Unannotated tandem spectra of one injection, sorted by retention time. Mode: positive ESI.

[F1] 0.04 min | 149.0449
#peak_mz	norm. int.
60.0032	826
67.9419	946
73.0476	4780
75.0267	2744
91.0579	10000
93.0374	4907
98.0814	1071
111.0443	1221
115.9701	3320
116.9662	1692
121.0285	2886
131.0322	1014
138.9870	1351
145.8631	945
149.0447	5820

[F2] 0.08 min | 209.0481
#peak_mz	norm. int.
52.4390	1833
69.3011	1990
89.8311	1862
110.0254	1874
203.9383	10000

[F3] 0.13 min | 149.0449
#peak_mz	norm. int.
66.0090	718
69.9648	736
73.0475	4187
75.0268	2325
91.0579	10000
93.0373	4539
115.9702	3113
116.9665	1422
121.0283	3071
121.0377	807
149.0448	5601

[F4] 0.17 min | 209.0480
#peak_mz	norm. int.
58.9075	1824
161.8831	2194
185.9276	2448
203.9396	10000
209.0483	2239

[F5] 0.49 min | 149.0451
#peak_mz	norm. int.
65.0392	1136
73.0474	4553
75.0268	2450
91.0579	10000
93.0370	4539
121.0288	5123
121.0392	1265
149.0449	5163

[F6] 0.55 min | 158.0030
#peak_mz	norm. int.
70.0658	201
72.0814	854
78.9977	795
97.0081	3420
106.9923	2271
113.0601	466
116.0707	247
125.0027	10000
148.0184	338

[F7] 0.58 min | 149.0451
#peak_mz	norm. int.
65.0393	1488
73.0474	6424
75.0267	3992
91.0580	10000
93.0370	4831
96.9113	1247
121.0290	4389
142.8272	1201
149.0449	7190

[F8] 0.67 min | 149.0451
#peak_mz	norm. int.
65.0391	1068
73.0473	3477
75.0266	3301
91.0579	10000
93.0370	4084
115.9703	1063
116.9658	1069
121.0286	3127
149.0447	4304

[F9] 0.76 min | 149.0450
#peak_mz	norm. int.
73.0474	4490
75.0267	3108
80.9459	1238
91.0580	10000
93.0372	5308
111.0451	1022
115.9703	1627
116.9673	1320
121.0285	4104
121.1120	1216
149.0446	7109

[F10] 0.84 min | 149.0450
#peak_mz	norm. int.
73.0473	4592
75.0267	2054
78.0979	887
88.8666	960
91.0578	10000
93.0374	5186
115.9700	2781
116.9668	1460
121.0284	2766
121.0642	1111
138.9861	1276
149.0450	6577

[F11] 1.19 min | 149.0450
#peak_mz	norm. int.
65.0396	2919
73.0477	3300
75.0272	3223
79.9498	922
91.0580	8498
93.0379	4681
111.0445	846
115.9704	3051
116.9667	1473
121.0289	10000
121.0390	1819
128.1167	675
138.9867	1532
142.0319	935
149.0441	5465

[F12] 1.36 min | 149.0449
#peak_mz	norm. int.
73.0475	5833
75.0268	3546
80.9457	1081
91.0578	10000
93.0374	5980
115.9705	2498
116.9663	1443
121.0285	5674
121.0388	2236
138.9859	1411
143.8754	1038
149.0448	6537

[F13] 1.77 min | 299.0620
#peak_mz	norm. int.
95.9370	439
149.1387	374
220.2114	580
220.2453	591
281.0519	939
283.0284	1967
285.0273	1163
299.0616	10000

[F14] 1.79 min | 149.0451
#peak_mz	norm. int.
65.0391	1060
73.0473	3894
75.0268	3093
79.9493	907
91.0578	10000
93.0370	3865
115.9700	2328
121.0289	4448
131.0313	1018
149.0446	5781

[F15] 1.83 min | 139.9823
#peak_mz	norm. int.
80.9457	2175
98.9559	703
116.9663	10000
139.9823	5122

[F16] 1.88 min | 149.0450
#peak_mz	norm. int.
55.0783	857
63.9357	825
73.0476	4143
75.0267	2480
91.0579	10000
93.0373	5136
115.9702	2391
121.0285	3704
121.0389	2108
149.0447	6097

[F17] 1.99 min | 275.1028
#peak_mz	norm. int.
67.9273	490
74.0241	913
127.8871	503
130.0649	1394
156.0803	1721
159.0917	6479
168.0807	1219
184.0759	5527
188.0705	645
202.0863	10000
240.0643	757

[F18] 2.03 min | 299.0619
#peak_mz	norm. int.
164.1414	480
220.2353	2644
266.9999	445
283.0294	2184
285.0292	748
287.3126	466
299.0616	10000

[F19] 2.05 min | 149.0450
#peak_mz	norm. int.
73.0474	3884
73.9504	886
75.0269	2609
80.9052	1026
91.0580	10000
93.0372	5168
115.9702	3698
116.9658	1364
121.0286	3648
138.9861	1999
149.0450	5032

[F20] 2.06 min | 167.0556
#peak_mz	norm. int.
76.0425	3417
76.0474	3545
142.0605	4327
167.0559	10000

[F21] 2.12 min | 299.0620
#peak_mz	norm. int.
58.9408	400
71.9939	365
94.0287	422
220.2048	637
220.2360	1342
268.9984	456
283.0293	2500
285.0273	742
299.0616	10000

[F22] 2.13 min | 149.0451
#peak_mz	norm. int.
73.0474	4158
75.0267	3025
91.0580	10000
93.0373	4851
115.9706	1984
116.9668	1092
121.0285	3496
121.0631	684
138.9863	1172
149.0445	4922

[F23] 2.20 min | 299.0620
#peak_mz	norm. int.
83.0161	453
204.0119	521
220.2323	2615
283.0313	1635
285.0287	1122
299.0621	10000

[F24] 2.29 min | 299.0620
#peak_mz	norm. int.
91.0579	671
150.0221	547
220.2126	916
220.2384	2062
283.0312	1835
285.0279	1394
299.0612	10000

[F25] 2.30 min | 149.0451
#peak_mz	norm. int.
73.0475	4436
75.0268	2830
82.0454	934
91.0579	10000
93.0375	4797
93.0708	1184
115.9703	2283
116.9662	1603
119.1167	861
121.0290	2220
138.9861	1300
140.1354	971
149.0449	5513

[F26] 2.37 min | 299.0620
#peak_mz	norm. int.
58.9276	492
66.9782	576
86.9450	510
174.9394	535
224.1869	1628
251.2089	569
264.1106	494
281.0538	554
283.0298	1558
285.0297	1152
299.0617	10000

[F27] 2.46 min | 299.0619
#peak_mz	norm. int.
91.0575	562
177.1556	580
220.2357	3359
281.0532	712
283.0302	2451
285.0282	1804
299.0614	10000

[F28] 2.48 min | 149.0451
#peak_mz	norm. int.
65.0391	1207
73.0473	3434
75.0267	2887
91.0579	10000
93.0369	4583
115.9702	2459
116.9664	1839
121.0287	4073
133.0160	1292
145.8783	1031
149.0445	6158

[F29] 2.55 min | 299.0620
#peak_mz	norm. int.
91.0576	487
169.0694	500
195.7744	476
196.7949	616
220.2329	2820
228.7899	536
266.9982	594
281.0555	530
283.0308	1635
285.0296	1625
299.0616	10000

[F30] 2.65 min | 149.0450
#peak_mz	norm. int.
64.0303	999
73.0473	4879
75.0268	2896
91.0579	10000
93.0367	3961
93.0702	1381
115.9704	2441
116.9661	1248
121.0286	3132
121.0384	1085
149.0445	4979

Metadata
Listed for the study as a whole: Botrytis cinerea, Bacillus subtilis
Acquired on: Q Exactive HF
Method: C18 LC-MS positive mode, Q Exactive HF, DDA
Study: Botrytis-Bacillus - Interaction
